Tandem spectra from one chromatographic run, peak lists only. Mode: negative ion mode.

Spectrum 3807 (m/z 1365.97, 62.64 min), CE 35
571.77 100

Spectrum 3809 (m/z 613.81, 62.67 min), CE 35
227.91 26
246.25 24
249.10 30
267.44 17
307.17 33
310.77 55
311.86 24
318.11 30
329.14 9
345.47 17
355.35 25
369.46 16
371.21 19
382.16 46
456.74 21
468.64 100
493.37 17
501.12 68
513.52 37
517.52 19
525.55 32
534.03 15
540.73 9
541.82 59
549.23 16
551.27 10
555.02 21
567.22 36
570.24 71
570.99 33
577.03 18
578.04 65
585.59 24
595.25 66
596.03 41
603.29 17

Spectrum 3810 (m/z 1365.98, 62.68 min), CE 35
1072.19 100
1078.16 98

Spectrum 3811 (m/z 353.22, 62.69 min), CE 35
143.07 4
215.09 3
259.17 10
273.46 2
277.28 4
281.18 2
305.33 5
309.21 15
310.13 5
317.15 8
318.26 3
319.52 4
335.20 100
337.14 16
344.19 4
353.28 3

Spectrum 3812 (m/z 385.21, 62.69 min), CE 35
130.92 4
159.99 3
181.99 3
229.29 3
231.18 2
255.32 5
268.99 2
270.89 2
273.34 2
279.12 5
289.03 9
297.14 4
299.10 2
307.28 4
313.17 4
321.39 7
323.25 13
325.23 6
326.29 2
339.07 16
341.04 12
347.12 6
349.43 18
350.10 3
353.38 3
355.49 3
357.96 2
366.00 4
367.23 100
368.31 9

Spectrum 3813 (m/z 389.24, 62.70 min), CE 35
144.95 5
160.92 4
171.29 3
173.09 11
185.16 6
189.10 4
205.24 3
209.00 5
229.12 4
231.20 6
233.09 13
241.09 4
243.23 4
252.97 9
261.37 4
287.89 4
289.35 19
292.98 23
302.75 5
304.12 9
304.98 12
314.78 4
328.75 3
329.44 4
330.51 7
331.99 3
337.13 7
341.18 10
343.16 95
345.14 20
346.87 10
348.53 8
353.34 31
370.63 17
371.34 100
373.38 8

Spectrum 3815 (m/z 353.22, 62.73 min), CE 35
223.28 3
251.19 2
257.29 2
259.35 3
281.12 3
297.21 5
307.18 6
309.33 5
311.39 5
317.25 14
318.22 4
335.28 100
336.12 7
337.28 17

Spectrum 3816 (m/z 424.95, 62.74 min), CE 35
168.91 16
183.35 17
277.37 11
302.40 6
319.26 10
321.56 31
329.29 29
339.41 37
340.43 17
343.04 9
353.29 70
357.27 43
363.36 59
365.39 27
367.47 18
378.25 12
379.31 16
380.20 13
386.14 24
388.39 13
389.11 36
394.46 10
406.86 73
407.48 100
408.17 28
410.18 8
416.29 24

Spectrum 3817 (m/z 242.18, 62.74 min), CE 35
127.29 3
181.05 13
182.20 64
196.99 4
199.19 11
207.16 2
215.00 3
216.00 3
225.14 34
226.23 100
227.22 8

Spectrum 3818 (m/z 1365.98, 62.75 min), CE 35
445.43 55
1186.97 76
1206.07 100

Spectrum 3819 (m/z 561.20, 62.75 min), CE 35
159.23 13
256.20 9
263.18 11
273.33 9
339.21 9
349.12 12
377.10 6
397.48 7
432.04 8
440.87 12
446.73 56
465.18 21
466.17 17
471.46 27
492.89 14
500.14 37
501.05 11
502.53 4
503.53 37
504.33 32
514.20 45
515.18 100
516.46 33
525.23 63
529.47 21
533.96 9
538.49 12
542.97 64
544.28 15

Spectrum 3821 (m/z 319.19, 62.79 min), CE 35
241.22 9
257.36 11
274.97 2
283.19 12
301.23 100

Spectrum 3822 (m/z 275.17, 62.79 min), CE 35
257.16 100
259.13 3

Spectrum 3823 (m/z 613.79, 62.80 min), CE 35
201.08 13
331.49 6
344.14 16
370.03 12
383.43 7
427.36 30
466.44 14
491.43 8
500.26 8
520.65 20
522.01 10
529.47 16
531.24 16
534.27 7
546.88 26
551.06 10
555.35 21
567.40 100
568.02 6
570.29 9
578.05 14
581.30 39
583.84 6
584.83 7
594.99 18
596.38 13
611.08 11

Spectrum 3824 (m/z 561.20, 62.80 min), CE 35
217.11 7
292.96 10
357.45 10
365.38 7
377.12 9
407.99 10
412.98 19
429.26 5
446.36 15
465.24 17
470.94 8
481.49 9
493.20 10
499.31 10
501.53 29
515.19 100
517.21 40
518.30 13
525.37 14
530.06 18
534.07 19
534.91 17
539.65 11
541.30 70
542.26 59
543.23 31
543.96 21
544.99 30
556.93 6

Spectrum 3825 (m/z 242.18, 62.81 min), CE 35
86.87 2
145.06 2
181.18 14
182.11 70
185.03 3
197.24 12
199.18 15
202.64 3
207.08 3
215.02 7
225.15 51
226.07 100
227.14 6

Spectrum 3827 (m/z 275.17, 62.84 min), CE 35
257.14 100

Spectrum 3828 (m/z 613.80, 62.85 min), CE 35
264.19 24
314.02 8
319.34 5
397.51 8
479.14 7
481.40 24
485.44 11
501.99 25
517.79 39
518.61 13
533.35 22
537.08 19
541.12 24
543.27 15
544.91 12
545.85 12
551.91 25
552.80 9
553.54 10
555.30 32
564.82 8
567.04 100
568.21 85
569.51 66
575.49 8
577.09 19
577.77 21
581.07 17
594.79 29
596.06 64
598.55 43
604.55 53

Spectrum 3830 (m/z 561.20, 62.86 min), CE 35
238.97 21
274.18 3
328.97 11
354.45 13
357.11 13
398.49 21
408.34 4
458.28 3
463.26 5
465.86 4
467.72 4
473.94 7
476.32 5
477.07 20
497.00 25
513.86 8
515.24 32
517.02 60
525.16 32
540.95 9
542.95 100
543.89 33
561.05 10

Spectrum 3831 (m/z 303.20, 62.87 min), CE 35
231.13 2
259.13 3
285.24 100
287.28 5

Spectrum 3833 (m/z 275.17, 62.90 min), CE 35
257.14 100
259.24 3

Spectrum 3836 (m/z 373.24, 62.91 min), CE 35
199.02 3
201.01 5
235.23 3
244.64 4
255.26 3
259.07 5
299.68 3
301.51 3
311.22 7
315.40 2
327.17 19
329.43 5
330.95 4
337.31 18
339.19 8
354.23 5
355.25 100
356.07 4
357.22 8

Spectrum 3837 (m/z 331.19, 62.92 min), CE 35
217.00 2
234.89 11
285.39 2
287.21 12
295.15 9
297.27 4
313.27 100
315.30 2

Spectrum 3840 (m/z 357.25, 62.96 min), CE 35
199.19 2
200.96 2
243.18 4
255.38 2
263.17 2
285.14 4
297.31 5
311.09 17
311.91 2
313.25 2
321.16 3
323.40 9
339.32 100
340.29 3
341.33 26

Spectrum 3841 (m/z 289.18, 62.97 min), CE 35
227.42 2
246.12 3
271.27 100
273.30 3

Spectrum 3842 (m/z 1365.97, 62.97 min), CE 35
1278.34 49
1319.24 100
1339.23 53
1347.83 48

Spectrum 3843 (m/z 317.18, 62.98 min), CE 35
255.13 4
271.22 3
281.23 21
283.30 4
299.23 100
301.42 3

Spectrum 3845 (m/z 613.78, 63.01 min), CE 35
177.22 7
363.07 14
375.63 31
386.96 22
402.37 26
447.05 26
467.25 44
489.37 5
509.22 35
517.30 11
518.13 31
529.23 15
533.99 9
544.01 35
545.67 51
549.50 11
553.24 18
553.87 7
555.90 23
566.94 50
569.16 67
578.55 19
580.22 16
595.50 100
596.35 13
604.30 22
613.89 77

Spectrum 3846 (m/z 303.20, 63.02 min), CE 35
259.14 3
285.21 100
287.25 4

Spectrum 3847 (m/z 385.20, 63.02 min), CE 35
165.14 5
168.79 4
186.88 5
195.10 3
229.49 2
267.35 3
273.58 3
283.22 2
289.36 4
291.34 5
295.30 3
314.91 4
316.72 7
321.25 3
325.36 5
339.16 15
340.98 45
348.82 2
349.46 15
351.39 5
355.34 2
356.53 4
367.22 100
368.25 2
369.31 3

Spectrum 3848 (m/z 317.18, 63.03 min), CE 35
255.23 2
272.99 3
281.32 12
283.21 4
299.20 100

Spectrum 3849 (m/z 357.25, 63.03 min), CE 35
245.08 3
261.35 3
277.33 2
283.33 4
295.10 2
299.23 7
310.95 13
313.19 5
323.53 5
329.38 2
339.33 100
340.29 3
341.25 15
348.08 3

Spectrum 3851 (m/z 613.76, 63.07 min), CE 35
276.14 27
284.13 30
289.13 22
315.28 22
331.10 21
371.01 45
387.76 40
390.28 64
419.77 11
448.35 65
453.71 35
467.17 28
495.16 23
497.33 21
513.60 50
519.23 40
528.02 17
529.15 27
533.56 29
535.52 55
536.84 97
542.39 69
548.08 66
565.62 100
567.22 60
568.98 22
583.57 52
590.59 49
595.09 82
596.13 25
599.07 29
605.85 37

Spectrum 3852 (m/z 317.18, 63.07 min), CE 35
281.22 19
283.23 3
299.31 100

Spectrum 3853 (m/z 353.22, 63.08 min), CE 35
183.30 2
229.38 2
259.32 9
268.16 2
273.25 5
274.10 4
279.04 3
283.65 3
285.25 3
295.45 3
301.28 2
306.69 3
308.04 4
309.20 10
311.07 4
333.12 3
335.28 100
336.09 4
336.85 6
337.50 11

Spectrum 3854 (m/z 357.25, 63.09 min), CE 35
142.77 2
185.05 4
201.04 3
215.25 2
243.55 5
273.07 4
283.39 8
295.02 3
297.30 6
301.29 3
311.06 24
311.97 3
312.89 11
313.68 5
315.05 5
321.11 6
323.36 14
329.19 7
338.08 2
339.30 100
341.36 28

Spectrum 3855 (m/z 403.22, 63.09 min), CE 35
143.01 9
144.64 8
159.24 14
187.35 14
201.05 6
218.86 6
241.11 6
247.03 9
252.20 11
273.37 8
275.30 9
287.10 12
289.20 48
292.93 8
303.37 17
306.84 17
317.53 23
318.16 12
323.14 7
325.39 11
329.31 10
331.41 8
334.40 13
339.18 17
341.10 33
343.20 18
357.15 26
359.04 25
359.77 8
365.38 11
367.17 32
374.90 19
385.16 100
385.99 14
387.07 10
393.87 6

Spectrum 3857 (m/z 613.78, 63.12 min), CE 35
225.28 13
226.03 7
228.75 8
269.51 5
273.93 12
343.85 14
350.98 6
353.46 13
387.45 39
411.17 26
413.45 14
440.91 22
453.04 14
481.01 13
483.15 9
492.90 6
499.08 17
506.24 18
533.08 20
547.15 40
549.01 27
553.92 17
554.91 17
567.11 96
567.88 40
569.07 11
570.14 29
577.52 20
578.50 9
581.16 16
584.05 18
592.94 7
595.05 21
596.01 100

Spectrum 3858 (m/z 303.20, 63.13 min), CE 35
241.26 5
259.14 5
285.20 100

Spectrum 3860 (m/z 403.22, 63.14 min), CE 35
159.14 10
192.89 15
201.10 9
217.93 5
226.97 9
229.14 29
243.33 7
267.59 5
271.33 4
273.14 5
275.15 8
289.18 42
294.32 7
311.11 13
313.16 12
314.90 9
315.96 4
317.23 6
323.30 11
329.21 11
330.23 9
333.49 6
343.51 21
353.18 3
357.19 98
358.21 5
358.98 17
360.15 16
361.36 3
365.09 9
366.32 8
367.31 55
375.01 6
375.74 10
385.06 100
394.26 16

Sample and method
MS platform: LTQ-FT (Thermo Fisher Scientific)
Sample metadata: blank injection
Dataset: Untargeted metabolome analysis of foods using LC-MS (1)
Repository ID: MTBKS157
